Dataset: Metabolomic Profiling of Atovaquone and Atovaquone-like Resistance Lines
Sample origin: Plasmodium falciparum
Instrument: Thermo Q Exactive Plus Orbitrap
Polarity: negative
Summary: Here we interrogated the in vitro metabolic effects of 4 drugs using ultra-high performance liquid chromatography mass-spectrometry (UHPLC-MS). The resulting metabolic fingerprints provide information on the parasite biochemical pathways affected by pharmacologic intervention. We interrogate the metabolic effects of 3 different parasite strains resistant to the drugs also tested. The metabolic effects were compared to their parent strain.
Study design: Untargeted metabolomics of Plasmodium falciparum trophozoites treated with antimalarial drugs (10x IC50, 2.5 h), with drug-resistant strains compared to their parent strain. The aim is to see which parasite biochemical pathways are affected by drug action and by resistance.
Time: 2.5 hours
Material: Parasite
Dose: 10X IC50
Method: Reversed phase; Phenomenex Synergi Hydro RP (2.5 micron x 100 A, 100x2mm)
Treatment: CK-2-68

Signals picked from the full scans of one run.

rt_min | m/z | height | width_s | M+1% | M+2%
17.94 | 453.297 | 6.0e7 | 6 | 28 | 4
17.94 | 475.279 | 8.6e6 | 7 | 27 | 4
17.94 | 308.148 | 1.8e6 | 12 | - | -
17.94 | 724.414 | 7.9e5 | 7 | 35 | 10
17.95 | 258.171 | 1.9e6 | 6 | 14 | -
17.97 | 443.314 | 1.1e6 | 8 | 23 | 4
17.99 | 258.135 | 9.3e5 | 6 | 13 | -
18.02 | 284.260 | 1.1e7 | 8 | 18 | 1
18.03 | 332.170 | 1.8e6 | 15 | 13 | 2
18.03 | 346.277 | 9.9e5 | 8 | 17 | 4
18.03 | 331.173 | 8.6e5 | 15 | 11 | 27
18.03 | 264.197 | 7.4e5 | 8 | 17 | -
18.08 | 274.203 | 1.7e6 | 8 | 15 | -
18.08 | 441.334 | 1.0e6 | 7 | 27 | 3
18.08 | 302.198 | 7.3e5 | 8 | 16 | -
18.12 | 270.171 | 2.4e6 | 8 | 16 | -
18.12 | 467.313 | 1.1e6 | 5 | 24 | -
18.15 | 451.319 | 9.1e5 | 5 | 28 | -
18.19 | 282.171 | 1.3e6 | 14 | 17 | -
18.20 | 311.198 | 3.4e6 | 7 | 17 | 1
18.21 | 437.303 | 1.6e6 | 9 | 27 | 3
18.23 | 475.280 | 7.7e5 | 6 | 28 | 4
18.24 | 453.298 | 3.2e6 | 5 | 26 | 3
18.25 | 268.192 | 8.6e5 | 9 | 17 | -
18.28 | 298.203 | 7.3e6 | 7 | 18 | 1
18.28 | 470.324 | 7.6e5 | 7 | 27 | 7
18.29 | 258.171 | 9.8e5 | 7 | 14 | -
18.31 | 268.156 | 9.9e5 | 7 | 16 | -
18.33 | 367.297 | 1.0e6 | 11 | 23 | 2
18.37 | 343.261 | 7.3e5 | 13 | 19 | -
18.38 | 256.156 | 8.0e5 | 11 | 16 | -
18.43 | 280.192 | 1.5e6 | 7 | 17 | -
18.44 | 312.218 | 1.3e6 | 7 | 18 | -
18.50 | 399.323 | 1.6e6 | 12 | 24 | 2
18.51 | 342.302 | 1.3e6 | 7 | 22 | -
18.53 | 413.303 | 8.6e5 | 6 | 23 | -
18.55 | 346.185 | 9.4e5 | 7 | 16 | -
18.55 | 467.313 | 7.2e5 | 6 | 26 | -
18.56 | 316.213 | 1.3e6 | 8 | 18 | -
18.56 | 481.329 | 9.9e5 | 5 | 27 | 4
